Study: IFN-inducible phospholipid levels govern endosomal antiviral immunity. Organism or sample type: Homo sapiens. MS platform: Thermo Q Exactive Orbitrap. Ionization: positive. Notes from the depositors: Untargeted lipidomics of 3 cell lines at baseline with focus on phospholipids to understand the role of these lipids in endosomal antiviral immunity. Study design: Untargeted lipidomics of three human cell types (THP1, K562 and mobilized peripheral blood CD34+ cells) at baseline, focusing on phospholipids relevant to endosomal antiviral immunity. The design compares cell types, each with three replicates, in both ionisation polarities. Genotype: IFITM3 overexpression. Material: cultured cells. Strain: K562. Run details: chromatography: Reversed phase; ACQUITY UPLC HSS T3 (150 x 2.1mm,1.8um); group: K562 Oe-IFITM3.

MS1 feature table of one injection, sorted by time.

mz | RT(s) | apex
132.133 | 477 | 3.6e4
237.245 | 477 | 3.1e4
860.667 | 477 | 2.8e4
249.240 | 477 | 1.9e4
133.144 | 477 | 1.5e4
195.138 | 477 | 8.7e3
295.227 | 477 | 8.1e3
235.339 | 477 | 7.4e3
235.222 | 479 | 9.7e3
282.279 | 479 | 9.2e3
131.154 | 479 | 3.3e4
155.148 | 479 | 2.8e4
286.310 | 479 | 1.6e4
210.135 | 479 | 1.2e4
242.248 | 479 | 1.2e4
273.167 | 479 | 7.0e3
129.111 | 479 | 6.6e3
516.356 | 480 | 2.6e4
329.243 | 480 | 1.8e4
458.302 | 480 | 1.8e4
169.177 | 480 | 9.9e3
197.210 | 480 | 8.0e3
377.268 | 480 | 7.1e3
225.185 | 480 | 6.6e3
232.145 | 480 | 6.5e3
816.641 | 481 | 2.5e4
814.557 | 481 | 8.0e3
179.176 | 481 | 7.5e3
410.374 | 481 | 7.1e3
543.436 | 481 | 6.1e3
284.295 | 484 | 2.1e4
423.308 | 484 | 1.5e4
169.178 | 484 | 1.1e4
197.211 | 484 | 9.6e3
221.234 | 484 | 9.4e3
239.149 | 484 | 8.1e3
183.194 | 484 | 7.7e3
182.165 | 484 | 8.9e3
584.472 | 484 | 8.4e3
176.165 | 484 | 6.8e3
143.981 | 484 | 6.5e3
141.133 | 486 | 2.2e4
188.143 | 486 | 8.7e3
772.616 | 486 | 3.6e4
312.362 | 486 | 2.3e4
208.210 | 486 | 2.2e4
358.368 | 486 | 1.5e4
185.129 | 486 | 6.0e3
169.164 | 487 | 1.0e4
223.229 | 487 | 8.8e3
834.521 | 487 | 7.3e3
332.292 | 488 | 3.6e4
196.181 | 488 | 9.2e3
419.276 | 488 | 8.8e3
132.155 | 488 | 8.6e3
273.167 | 488 | 7.3e3
368.363 | 489 | 1.4e4
257.267 | 489 | 9.6e3
762.591 | 489 | 7.5e3
372.320 | 489 | 6.9e3
728.588 | 490 | 2.9e4
184.889 | 490 | 7.0e3
397.272 | 491 | 1.8e4
341.305 | 491 | 1.7e4
359.316 | 491 | 1.3e4
253.264 | 491 | 6.7e3
628.959 | 491 | 1.5e4
644.932 | 491 | 1.3e4
168.158 | 491 | 1.1e4
132.122 | 491 | 8.6e3
286.970 | 491 | 7.1e3
283.175 | 491 | 6.6e3
132.134 | 493 | 3.3e4
251.260 | 493 | 3.0e4
249.267 | 493 | 2.0e4
222.220 | 493 | 1.1e4
156.079 | 493 | 9.4e3
210.197 | 493 | 8.7e3
267.280 | 493 | 8.0e3
400.351 | 493 | 7.9e3
355.689 | 493 | 7.2e3
177.139 | 493 | 6.4e3
718.536 | 493 | 8.9e3
398.363 | 493 | 8.2e3
129.130 | 493 | 7.7e3
230.140 | 493 | 7.1e3
155.134 | 493 | 6.5e3
138.938 | 493 | 6.2e3
684.562 | 495 | 3.2e4
305.157 | 495 | 1.3e4
169.177 | 495 | 1.0e4
185.201 | 495 | 9.7e3
277.176 | 495 | 7.1e3
314.269 | 495 | 6.7e3
476.306 | 495 | 6.6e3
348.367 | 495 | 6.5e3
156.102 | 495 | 6.3e3
256.227 | 495 | 1.0e4
231.075 | 495 | 8.7e3
289.932 | 495 | 8.0e3
855.585 | 495 | 7.3e3
232.145 | 495 | 6.5e3
141.185 | 496 | 8.6e3
235.339 | 496 | 6.9e3
401.341 | 497 | 2.9e4
199.169 | 497 | 8.9e3
263.237 | 497 | 8.4e3
543.400 | 497 | 8.3e3
734.565 | 497 | 8.1e3
157.097 | 497 | 7.5e3
197.211 | 498 | 9.2e3
358.308 | 499 | 2.2e4
496.421 | 499 | 7.7e3
399.347 | 500 | 6.3e4
421.328 | 500 | 4.2e4
640.536 | 500 | 3.2e4
277.922 | 500 | 7.5e3
171.132 | 500 | 7.4e3
179.176 | 500 | 6.6e3
789.546 | 500 | 6.1e3
236.236 | 502 | 3.2e4
132.134 | 502 | 3.1e4
182.165 | 502 | 8.1e3
158.118 | 502 | 8.0e3
235.137 | 502 | 6.4e3
478.389 | 502 | 8.1e4
209.081 | 502 | 8.1e4
492.405 | 502 | 5.1e4
191.070 | 502 | 4.8e4
429.240 | 502 | 3.1e4
167.034 | 502 | 2.8e4
249.271 | 502 | 8.9e3
127.129 | 502 | 7.4e3
164.144 | 502 | 6.6e3
611.355 | 502 | 6.2e3
235.228 | 503 | 1.9e4
249.243 | 503 | 1.3e4
136.087 | 503 | 7.4e3
259.283 | 504 | 1.0e4
238.228 | 504 | 8.7e3
218.191 | 504 | 7.0e3
596.510 | 505 | 3.8e4
235.226 | 505 | 2.8e4
204.175 | 505 | 6.4e3
155.148 | 506 | 3.4e4
134.145 | 506 | 1.7e4
718.537 | 506 | 9.3e3
447.347 | 506 | 8.8e3
270.002 | 506 | 8.4e3
259.190 | 507 | 3.9e4
458.421 | 507 | 2.4e4
409.271 | 507 | 1.7e4
416.373 | 507 | 8.0e3
129.130 | 507 | 7.5e3
388.342 | 507 | 4.8e4
429.369 | 507 | 4.0e4
434.963 | 507 | 1.9e4
301.238 | 507 | 1.8e4
472.436 | 507 | 1.6e4
384.334 | 507 | 1.3e4
256.227 | 507 | 1.3e4
597.010 | 507 | 1.1e4
551.355 | 507 | 1.1e4
286.971 | 507 | 1.1e4
155.208 | 507 | 1.0e4
141.185 | 507 | 9.1e3
898.608 | 507 | 7.9e3
790.627 | 507 | 7.6e3
598.968 | 507 | 6.6e3
157.054 | 507 | 6.0e3
285.976 | 509 | 1.0e4
299.258 | 509 | 8.3e3
368.934 | 509 | 8.0e3
734.567 | 509 | 7.7e3
316.920 | 509 | 4.0e4
132.134 | 509 | 3.3e4
382.949 | 509 | 3.1e4
132.134 | 509 | 2.4e4
250.251 | 509 | 2.3e4
278.289 | 509 | 2.2e4
450.937 | 509 | 1.7e4
578.903 | 509 | 1.4e4
235.254 | 509 | 1.3e4
169.177 | 509 | 1.3e4
418.989 | 509 | 1.2e4
198.198 | 509 | 1.0e4
352.960 | 509 | 9.0e3
223.229 | 509 | 8.6e3
185.083 | 509 | 7.6e3
785.587 | 509 | 7.4e3
272.186 | 509 | 7.3e3
205.111 | 509 | 7.1e3
413.363 | 511 | 1.7e4
694.986 | 511 | 7.4e3
855.586 | 511 | 7.1e3
552.484 | 511 | 3.6e4
435.345 | 511 | 1.8e4
430.389 | 511 | 9.7e3
400.350 | 511 | 7.1e3
183.194 | 512 | 8.2e3
